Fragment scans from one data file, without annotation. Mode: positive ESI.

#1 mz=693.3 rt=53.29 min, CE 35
strong (>30%): 675.0 677.3 681.0 682.2 683.8 684.6
medium (5-30%): 566.1 581.5 584.7 603.5 615.9 618.4 619.3 620.5 623.7 624.7 626.7 628.2 631.5 633.1 641.6 649.0 649.7 652.2 653.2 666.8 676.0 678.0

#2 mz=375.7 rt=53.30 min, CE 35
strong (>30%): 209.0 246.9 264.9 311.8 331.0 331.8 348.7 349.8 357.1 358.1 363.4 366.6 370.1 375.6
medium (5-30%): 287.9 317.9 318.9 329.8 332.8 346.9 347.6 351.8 360.7 361.3 364.1 364.8 365.9 369.2

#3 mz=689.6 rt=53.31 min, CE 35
strong (>30%): 614.9 647.2 671.3 675.0 675.7 676.6 677.9 679.9
medium (5-30%): 461.3 613.9 615.8 617.1 618.1 620.1 621.3 622.9 624.7 625.4 626.1 629.0 630.1 645.0 646.1 670.7 672.6 673.6 678.9 684.4

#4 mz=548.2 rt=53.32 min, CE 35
strong (>30%): 421.1 457.8 475.5 477.1 484.0 485.1 491.8 504.1 505.2 519.8 521.9 522.7 527.9 530.1 531.4 533.7 535.9 538.7 539.5
medium (5-30%): 464.9 473.1 474.3 479.6 488.2 528.9 532.7 536.9 540.8

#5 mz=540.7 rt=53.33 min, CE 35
strong (>30%): 274.2 432.6 450.2 456.5 460.4 474.0 480.0 526.1 529.0 529.7
medium (5-30%): 175.1 230.8 288.1 345.2 420.9 422.5 428.1 455.6 467.9 473.3 474.8 476.3 479.3 522.1 523.3 524.4 525.4 531.2

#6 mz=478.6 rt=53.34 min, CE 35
strong (>30%): 228.1 288.3 327.2 328.2 363.1 364.0 388.6 403.4 404.3 405.6 406.7 418.8 419.9 433.8 434.8 436.0 456.4 459.5 460.4 461.2 462.4 463.4 464.4 466.7 468.9 470.0 478.9
medium (5-30%): 467.5

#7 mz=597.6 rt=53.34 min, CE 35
strong (>30%): 525.4 579.2 580.0 582.6 585.0 588.2 589.0
medium (5-30%): 447.1 454.2 459.2 504.6 509.3 522.7 523.6 524.4 526.2 529.9 535.5 538.5 553.1 554.1 554.8 569.5 571.6 581.8 583.6 586.1 597.6

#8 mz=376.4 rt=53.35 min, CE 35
strong (>30%): 246.8 331.9 332.8 349.8 358.0
medium (5-30%): 135.0 209.1 249.9 264.8 267.7 304.7 311.9 317.8 320.9 329.8 330.7 338.6 347.9 350.8 352.8 359.3 363.9 366.7 367.5 369.8 370.9 373.1 373.8

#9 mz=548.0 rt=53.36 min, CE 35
strong (>30%): 503.9 506.0 529.6 530.3 531.5 535.7 536.7 537.7 538.6
medium (5-30%): 473.6 475.0 482.3 484.5 485.9 487.2 488.5 490.9 491.9 503.0 505.0 519.7 521.5 522.9 528.7 532.3 533.6 539.3 543.2

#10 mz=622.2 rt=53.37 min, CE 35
strong (>30%): 604.2 613.5
medium (5-30%): 466.5 495.9 512.7 533.4 543.2 546.9 547.9 549.7 550.9 553.8 556.8 561.1 577.7 578.6 579.8 593.7 595.7 605.2 606.3 607.5 609.6 610.4 611.4 612.3 614.4 615.8

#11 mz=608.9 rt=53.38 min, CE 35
strong (>30%): 536.8 590.8 592.4 593.6 596.6 597.5 598.5 599.4 600.4
medium (5-30%): 522.1 525.2 534.7 535.6 543.6 544.6 545.5 546.9 548.5 549.3 550.2 564.8 565.7 566.7 568.6 588.8 591.6 594.5 609.1

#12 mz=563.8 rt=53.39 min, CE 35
strong (>30%): 474.1 520.0 545.5 554.6
medium (5-30%): 434.6 472.2 473.2 481.3 488.4 489.8 490.8 492.0 493.6 499.3 505.9 519.1 521.2 522.0 524.2 537.6 546.5 547.4 548.0 549.2 551.5 552.4 553.5 563.5

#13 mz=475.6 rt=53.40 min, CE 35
strong (>30%): 215.9 329.1 431.1 457.4 458.2 459.4 460.5 461.9 463.3 465.5 466.3
medium (5-30%): 242.2 260.2 400.3 401.5 415.2 417.5 418.3 419.0 431.9 433.0 434.0 435.4 450.6 464.6 467.4 468.8 475.6

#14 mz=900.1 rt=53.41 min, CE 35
strong (>30%): 887.8
medium (5-30%): 633.5 648.5 662.0 674.8 675.6 683.4 684.1 685.2
weak (<5%): 653.0

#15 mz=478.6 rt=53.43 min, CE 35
strong (>30%): 228.0 288.2 327.2 403.4
medium (5-30%): 175.0 211.1 229.2 289.2 299.2 328.2 363.8 404.4 405.5 407.0 412.3 413.4 417.5 433.8 434.9 460.3 461.1 462.8 464.1 466.3 467.5 469.1 470.0 478.4

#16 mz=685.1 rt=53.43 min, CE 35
strong (>30%): 438.4 541.3 592.6
medium (5-30%): 244.2 257.2 258.3 275.1 357.2 411.2 427.7 428.3 429.2 439.4 506.4 513.4 523.3 524.4 542.4 568.4 574.4 575.0 620.7 621.5 666.8 667.8 675.3 676.0
weak (<5%): 496.4

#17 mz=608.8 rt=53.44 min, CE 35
strong (>30%): 534.7 564.7 591.0 592.1 593.0 594.1 594.7 596.4 597.3 598.6 599.6
medium (5-30%): 519.8 522.8 526.4 535.7 536.7 543.3 544.6 545.3 550.8 552.0 565.9 566.8 568.5 588.4 590.0 600.7 605.9

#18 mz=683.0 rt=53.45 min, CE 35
strong (>30%): 554.0 610.1 611.0 619.0 620.1 621.5 622.9 630.7 638.6 640.0 664.1 665.0 666.9 670.4 671.6 673.5 674.3 682.9
medium (5-30%): 574.0 595.9 602.4 605.1 609.1 615.8 617.5 642.7 662.6 665.7

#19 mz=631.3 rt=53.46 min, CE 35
strong (>30%): 345.4 490.5 557.1 565.2 574.2 575.2 611.0 612.8 613.4 615.3 618.6 619.9 621.7
medium (5-30%): 258.0 353.1 460.2 471.6 481.6 509.3 555.3 558.7 559.8 568.8 570.5 571.3 573.3 586.7 587.8

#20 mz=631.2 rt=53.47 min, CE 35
strong (>30%): 540.5 558.0 568.4 569.8 572.9 575.4 586.6 587.6 604.3 610.8 613.0 614.5 615.2 618.3 619.1 621.1 621.9 631.4
medium (5-30%): 288.3 436.6 555.5 556.9 561.4 567.3 571.4 594.1 605.6 617.2

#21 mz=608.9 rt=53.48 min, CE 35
strong (>30%): 591.4 592.5 593.5 596.7 598.6 599.7
medium (5-30%): 478.2 498.1 518.9 526.3 527.3 532.8 534.8 536.7 544.5 547.9 552.4 564.3 565.2 566.1 581.9 588.6 589.8 590.5 594.5 595.4 597.6 601.3

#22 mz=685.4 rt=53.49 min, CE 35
strong (>30%): 428.2 438.4 541.3 592.4 593.1 667.7 676.1
medium (5-30%): 244.2 257.3 258.2 275.1 357.2 410.4 411.3 429.2 439.3 496.4 506.4 513.4 523.5 524.3 542.5 568.5 574.8 575.6 621.4 666.7 675.4

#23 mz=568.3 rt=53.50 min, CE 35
strong (>30%): 353.3 496.1 497.4 502.3 505.5 509.6 523.8 524.8 527.0 541.5 542.5 549.5 550.5 551.4 552.6 554.3 555.9 556.7 558.8 559.7 560.6
medium (5-30%): 441.0 493.8 494.7 500.6 507.5 511.7 561.8

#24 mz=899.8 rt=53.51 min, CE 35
strong (>30%): 887.6
medium (5-30%): 648.5 661.9 674.1 674.9 676.0 683.0 684.0 684.9
weak (<5%): 633.3

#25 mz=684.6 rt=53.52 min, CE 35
strong (>30%): 438.4 541.3 592.5 667.2
medium (5-30%): 243.9 257.2 258.2 275.1 357.2 358.7 411.4 428.3 429.2 439.3 496.3 506.4 513.3 523.4 524.4 574.4 575.1 593.5 610.7 621.5 666.1 672.0 675.0 675.6

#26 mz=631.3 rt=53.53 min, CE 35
strong (>30%): 490.4 575.6 586.5 612.2 613.3 617.3 619.0 621.9
medium (5-30%): 460.5 471.7 502.5 504.0 509.0 555.1 556.4 558.2 560.8 571.2 573.8 587.3 588.2 589.3 590.3 616.3 619.6 620.6 622.8 631.3

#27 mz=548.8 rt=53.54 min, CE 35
strong (>30%): 458.1 475.4 487.8 504.8 505.9 522.8 530.2 531.1 533.2 534.9 536.5 537.6 539.1 540.0 541.3 548.8
medium (5-30%): 404.2 439.4 476.9 480.9 484.2 485.9 490.7 492.3 503.7 529.3 532.0 534.0

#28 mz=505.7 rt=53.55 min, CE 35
strong (>30%): 435.4 443.0 461.6 462.5 479.7 487.2 487.9 490.2 496.1 497.2
medium (5-30%): 376.7 378.3 417.7 432.7 433.8 436.6 446.3 447.0 449.2 451.9 463.4 477.7 485.6 489.2 491.3 493.5 495.2 505.7

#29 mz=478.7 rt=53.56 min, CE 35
strong (>30%): 228.1 288.2 327.2 403.3 406.7 418.2 433.7 434.7 460.4 461.3 463.1 469.0 469.8 478.6
medium (5-30%): 362.9 404.4 405.1 405.7 412.4 415.6 416.8 422.9 435.9 451.1 459.7 465.7 466.8 470.5

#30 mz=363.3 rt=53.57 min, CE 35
strong (>30%): 235.8 318.8 319.9
medium (5-30%): 253.2 253.9 288.9 289.9 290.9 291.9 306.7 308.8 317.9 324.8 334.8 335.9 336.6 337.6 338.7 339.7 345.0 345.9 352.9 353.9 355.0 355.8 357.4 358.0 363.6

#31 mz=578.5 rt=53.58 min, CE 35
strong (>30%): 437.5 472.9 488.1 533.8 559.9 560.6 561.4 565.7 566.6 567.7 568.8 569.5
medium (5-30%): 350.3 428.5 485.9 505.9 507.1 513.9 514.7 518.0 520.5 534.9 536.7 558.9 562.5 563.1 565.0 570.5

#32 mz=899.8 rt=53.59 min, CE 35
strong (>30%): 887.7
medium (5-30%): 633.2 648.5 652.6 662.0 673.9 674.8 675.8 683.0 683.8 684.7 881.4

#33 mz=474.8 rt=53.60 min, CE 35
strong (>30%): 430.3 433.4 454.5 457.3 459.0 460.1 462.5 465.3 466.1
medium (5-30%): 260.0 354.6 399.9 401.0 404.3 410.1 414.5 415.9 417.7 418.8 431.9 434.5 445.8 455.9 458.3 460.9 464.0 467.0 474.8

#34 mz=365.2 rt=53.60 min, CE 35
strong (>30%): 294.8 320.9 321.9 339.2 347.2 355.8 365.0
medium (5-30%): 276.8 277.9 292.8 294.0 295.8 307.0 308.0 319.9 322.9 324.0 337.1 338.2 341.8 349.7 350.9 353.0 354.9 359.9 361.1 361.9 363.1

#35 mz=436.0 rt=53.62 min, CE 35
strong (>30%): 282.0 426.8
medium (5-30%): 272.2 300.1 332.0 345.9 349.4 363.0 363.8 367.1 377.0 392.0 392.9 410.7 416.3 417.4 418.2 423.6 427.5 436.0
weak (<5%): 175.1 352.4 365.7 395.0 412.6 430.3

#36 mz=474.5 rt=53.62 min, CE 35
strong (>30%): 410.0 432.9 454.8 456.2 457.2 459.5 462.4 463.1 465.6
medium (5-30%): 157.1 185.0 348.1 355.1 397.0 411.1 414.2 417.9 418.7 430.0 431.1 433.8 458.9 461.1 464.0 464.8 466.5 468.9 474.8

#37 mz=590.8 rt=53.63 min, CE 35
strong (>30%): 574.9 579.1
medium (5-30%): 510.5 524.5 529.8 545.8 546.9 572.4 573.4 575.9 577.2 578.1 581.2 581.8
weak (<5%): 515.6 530.9 549.6 590.9

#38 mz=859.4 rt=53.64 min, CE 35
strong (>30%): 503.4 539.2 705.4 706.5 841.8 850.0 850.7
medium (5-30%): 303.2 426.2 432.4 504.5 540.4 618.5 667.6 668.5 730.2 738.7 778.5 794.6 795.4 796.5 818.6 842.6
weak (<5%): 619.5 666.8 684.6 695.3 779.4

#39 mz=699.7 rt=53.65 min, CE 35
strong (>30%): 622.3 624.7 627.3 630.7 631.5 641.1 642.1 655.3 656.2 657.9 681.2 682.3 683.9 685.7 686.9 687.9 689.0 689.7 690.4 691.1
medium (5-30%): 609.7 611.4 619.9 625.9 634.6 680.4 685.1 699.6

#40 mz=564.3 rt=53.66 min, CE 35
strong (>30%): 471.9 474.0 491.3 520.1 521.1 546.2 549.2 555.1
medium (5-30%): 450.6 475.1 492.9 501.5 505.6 507.6 509.8 510.7 519.3 521.9 522.7 537.8 545.4 547.5 548.3 550.2 551.1 552.1 553.0 554.1

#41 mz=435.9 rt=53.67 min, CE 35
strong (>30%): 282.1 331.9 346.0 363.2 426.7
medium (5-30%): 272.2 345.3 349.3 351.1 364.0 365.0 370.9 376.8 378.2 380.0 391.1 392.1 392.9 394.1 409.8 412.5 417.5 418.3 419.4 421.1 423.0 425.5 435.9

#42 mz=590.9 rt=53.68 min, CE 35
strong (>30%): 575.1 579.0
medium (5-30%): 525.2 546.4 572.3 573.3 574.5 580.1 580.8 581.8
weak (<5%): 526.1 576.2

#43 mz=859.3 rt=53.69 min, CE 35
strong (>30%): 503.4 539.4 705.4 706.6 841.4 842.1 850.3
medium (5-30%): 303.3 426.3 432.4 504.5 538.7 540.5 556.3 618.4 619.5 667.2 738.5 739.1 778.1 779.1 794.5 795.4 796.4 843.1 845.3
weak (<5%): 771.5 818.5

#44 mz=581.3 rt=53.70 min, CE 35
strong (>30%): 500.8 566.3 569.2
medium (5-30%): 329.4 387.8 452.7 456.7 461.1 491.0 501.6 507.0 508.8 509.6 516.0 517.2 519.8 521.6 523.6 536.7 537.8 538.6 539.9 562.7 563.7 564.7 568.5 571.7 572.5

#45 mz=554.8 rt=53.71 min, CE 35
strong (>30%): 411.5 420.2 475.4 484.4 536.2 542.5 544.9 545.6
medium (5-30%): 355.1 406.3 413.8 476.3 481.7 483.0 490.2 491.5 497.3 498.4 510.2 511.0 513.3 515.5 528.6 529.7 537.2 539.3 541.4 543.3

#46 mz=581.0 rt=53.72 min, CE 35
strong (>30%): 536.7 562.6 565.0 566.2 568.6 569.4 571.2 572.1
medium (5-30%): 489.1 497.1 500.5 507.1 508.7 517.0 518.5 520.3 521.3 522.6 524.4 537.8 539.8 554.7 555.6 563.5 567.2 570.4 574.7 580.7

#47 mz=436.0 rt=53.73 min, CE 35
strong (>30%): 331.9 345.9 363.6 426.8
medium (5-30%): 272.2 282.0 347.3 349.4 351.4 362.9 365.0 377.0 379.7 391.8 392.8 393.9 408.8 409.8 410.7 417.3 418.2 420.3 421.2 424.3 425.5 427.7 429.7 436.0

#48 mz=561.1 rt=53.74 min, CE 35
strong (>30%): 496.8 517.1 542.6 543.5 548.7 549.6 550.6 551.8
medium (5-30%): 452.0 486.9 489.7 490.5 499.2 500.9 504.3 505.0 506.4 517.9 518.5 519.5 534.8 544.2 545.1 546.5 552.6 553.4 554.6 560.8

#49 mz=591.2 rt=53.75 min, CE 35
strong (>30%): 575.2 579.3
medium (5-30%): 503.3 546.6 547.5 570.8 573.3 577.4 578.5 581.6 582.3
weak (<5%): 517.7 526.1 550.2 574.0 576.3

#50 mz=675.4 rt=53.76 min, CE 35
strong (>30%): 274.2 633.5 657.4 658.1 662.1
medium (5-30%): 240.1 345.4 353.2 440.3 460.4 528.8 603.6 606.4 607.6 608.5 609.6 610.6 611.6 615.6 629.5 630.7 632.6 656.7 659.2 660.3 661.3 665.8 666.6

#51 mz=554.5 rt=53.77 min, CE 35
strong (>30%): 406.1 411.6 420.2 475.5 484.4 542.5 545.5
medium (5-30%): 227.1 355.4 388.3 402.2 403.0 413.5 420.9 470.6 476.6 479.9 481.1 485.6 491.4 509.5 511.7 512.9 533.8 535.9 536.6 538.6 544.8
